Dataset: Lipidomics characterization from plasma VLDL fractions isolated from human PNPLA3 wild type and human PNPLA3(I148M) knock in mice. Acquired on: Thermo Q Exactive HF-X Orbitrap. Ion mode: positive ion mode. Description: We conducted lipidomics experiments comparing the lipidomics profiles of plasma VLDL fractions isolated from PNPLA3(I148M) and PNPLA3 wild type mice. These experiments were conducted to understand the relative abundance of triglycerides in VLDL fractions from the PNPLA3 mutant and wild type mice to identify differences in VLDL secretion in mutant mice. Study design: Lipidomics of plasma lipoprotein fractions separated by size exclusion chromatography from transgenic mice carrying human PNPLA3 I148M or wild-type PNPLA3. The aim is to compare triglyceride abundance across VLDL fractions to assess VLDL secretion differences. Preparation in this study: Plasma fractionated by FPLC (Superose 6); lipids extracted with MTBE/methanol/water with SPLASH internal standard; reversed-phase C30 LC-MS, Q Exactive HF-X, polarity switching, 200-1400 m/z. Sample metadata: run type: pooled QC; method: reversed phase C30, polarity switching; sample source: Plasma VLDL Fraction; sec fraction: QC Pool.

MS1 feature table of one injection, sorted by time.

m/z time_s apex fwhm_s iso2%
821.7412 1186 2.8e6 13 -
820.7376 1188 5.1e6 14 -
846.7535 1189 3.5e7 12 19
851.7085 1189 3.1e6 12 19
899.7876 1193 4.4e7 12 -
875.7786 1193 6.4e6 13 -
913.8025 1194 1.3e6 13 -
914.8142 1194 1.3e6 13 -
898.7842 1195 6.9e7 13 -
904.7431 1195 3.1e6 12 -
575.5021 1195 1.2e6 14 -
901.7957 1196 4.1e6 12 -
912.7998 1196 2.0e6 12 -
876.7814 1196 1.1e6 13 -
872.7692 1196 1.3e8 13 21
877.7241 1196 1.1e7 13 20
903.7397 1196 4.8e6 13 -
905.7458 1196 1.2e6 13 -
948.8004 1200 1.4e7 14 -
922.7848 1201 3.9e7 12 -
928.7442 1201 1.8e6 11 -
927.7398 1203 2.7e6 11 -
975.8192 1203 1.5e6 16 -
862.7770 1205 1.1e6 13 -
887.7880 1205 2.3e6 19 -
974.8154 1205 2.1e6 17 -
860.7693 1207 5.1e6 13 -
886.7846 1207 3.7e6 20 -
929.7537 1209 1.4e6 18 -
924.7987 1211 2.2e7 19 -
834.7524 1211 1.3e7 13 -
950.8122 1211 5.0e6 25 -
857.8284 1212 2.4e6 13 -
843.8124 1212 2.8e6 13 -
871.8433 1212 1.4e6 13 -
830.8366 1213 1.5e6 7 -
833.8099 1213 1.4e6 12 -
570.5462 1214 4.7e6 12 -
856.8085 1214 1.5e6 11 -
829.7973 1215 2.1e8 12 17
869.8284 1215 1.3e6 12 -
828.7913 1215 1.4e7 12 -
836.7609 1215 2.2e6 14 -
523.4711 1215 1.7e6 12 -
829.8685 1217 1.8e6 10 -
848.7691 1219 4.6e7 14 18
822.7535 1219 5.0e6 12 24
854.7272 1219 1.8e6 12 -
577.5174 1219 1.3e6 12 -
903.8113 1219 5.6e6 12 -
905.7555 1220 4.6e6 13 20
796.7383 1220 1.1e6 14 -
874.7848 1221 2.5e8 12 21
900.8001 1221 8.7e7 12 25
879.7399 1221 1.4e7 12 -
853.7246 1221 2.7e6 15 -
601.5178 1221 2.0e6 10 -
575.5024 1221 1.9e6 12 -
895.7140 1221 1.4e6 11 -
904.8179 1221 1.3e6 11 -
914.8148 1221 2.8e6 11 -
941.8288 1221 1.5e6 10 -
881.7465 1223 2.6e6 12 -
926.8154 1225 9.7e6 29 -
927.8190 1227 6.8e6 28 -
863.7885 1231 2.8e6 14 -
836.7691 1231 1.9e6 13 -
862.7852 1232 4.6e6 14 -
888.8003 1233 4.5e6 22 -
952.8302 1233 2.5e6 16 -
810.7538 1233 1.1e6 13 -
657.5921 1236 1.7e6 557 -
714.6175 1241 7.5e6 13 19
905.8267 1244 3.3e6 12 -
902.8158 1245 5.1e7 12 24
603.5338 1245 1.6e6 9 20
876.8005 1246 1.4e8 11 21
881.7555 1246 8.0e6 12 16
852.7916 1246 6.0e6 11 4
907.7708 1246 2.8e6 12 18
577.5179 1246 2.1e6 10 -
916.8308 1246 1.9e6 14 -
918.8447 1246 1.4e6 10 -
850.7848 1247 3.1e7 11 -
928.8305 1248 9.4e6 12 27
855.7406 1248 1.6e6 11 -
824.7689 1249 1.3e7 12 19
1363.2020 1256 1.5e7 11 -
369.3510 1257 6.4e7 11 4
690.6175 1257 3.6e7 11 14
695.5728 1257 4.3e6 11 14
1368.1533 1257 1.1e6 10 70
1365.2086 1257 8.1e6 11 -
890.8161 1258 2.7e6 23 -
864.8004 1261 1.7e6 14 -
932.8545 1269 1.2e6 13 -
383.3667 1269 1.6e6 14 -
704.6313 1269 1.5e6 20 -
930.8474 1271 4.4e6 14 -
904.8321 1272 1.1e7 12 22
957.8659 1272 1.1e6 11 -
878.8164 1272 9.1e6 12 23
956.8626 1274 1.5e6 12 -
854.8073 1276 2.9e6 11 5
1289.1870 1277 1.9e6 10 50
852.8007 1277 1.5e7 12 -
718.6452 1277 1.5e6 435 -
369.3511 1278 5.2e7 11 4
666.6179 1278 2.3e7 11 13
1315.2024 1278 1.3e7 10 49
671.5731 1279 1.7e6 12 -
1318.2124 1280 2.3e6 10 -
692.6334 1280 1.6e6 13 -
862.8217 1292 1.4e6 13 21
932.8635 1295 2.3e6 11 23
906.8475 1297 2.3e6 11 -
907.8508 1300 1.4e6 12 -
880.8320 1302 7.2e6 12 22
369.3510 1304 8.6e7 12 4
745.6558 1304 1.4e6 14 -
1338.2721 1304 1.2e6 11 -
675.6773 1305 1.4e7 11 13
1333.3211 1305 2.4e7 11 47
1326.2775 1306 8.1e6 12 48
1332.3151 1306 3.0e6 11 -
1026.9946 1306 1.7e6 11 40
668.6349 1307 2.3e6 11 -
1300.2620 1309 2.2e6 9 -
864.8368 1314 1.3e6 10 -
916.8679 1314 1.1e6 9 -
890.8527 1316 1.3e6 14 -
908.8625 1325 2.0e6 11 22
683.6076 1329 1.5e6 500 -
682.6530 1330 3.3e6 559 -
892.8673 1336 1.5e6 12 -
701.6183 1368 2.2e7 552 -
703.6251 1417 3.1e6 609 -
681.6496 1429 7.0e6 562 -
783.6703 1429 1.5e6 187 -
798.6903 1456 1.1e6 184 -
228.1956 1467 1.3e6 384 -
797.6868 1480 1.9e6 184 -
271.1512 1501 1.6e6 9 -
285.1304 1501 1.4e6 8 -
217.1044 1502 1.7e6 9 -
226.9512 1502 2.9e6 5 -
261.1094 1504 1.1e6 8 -
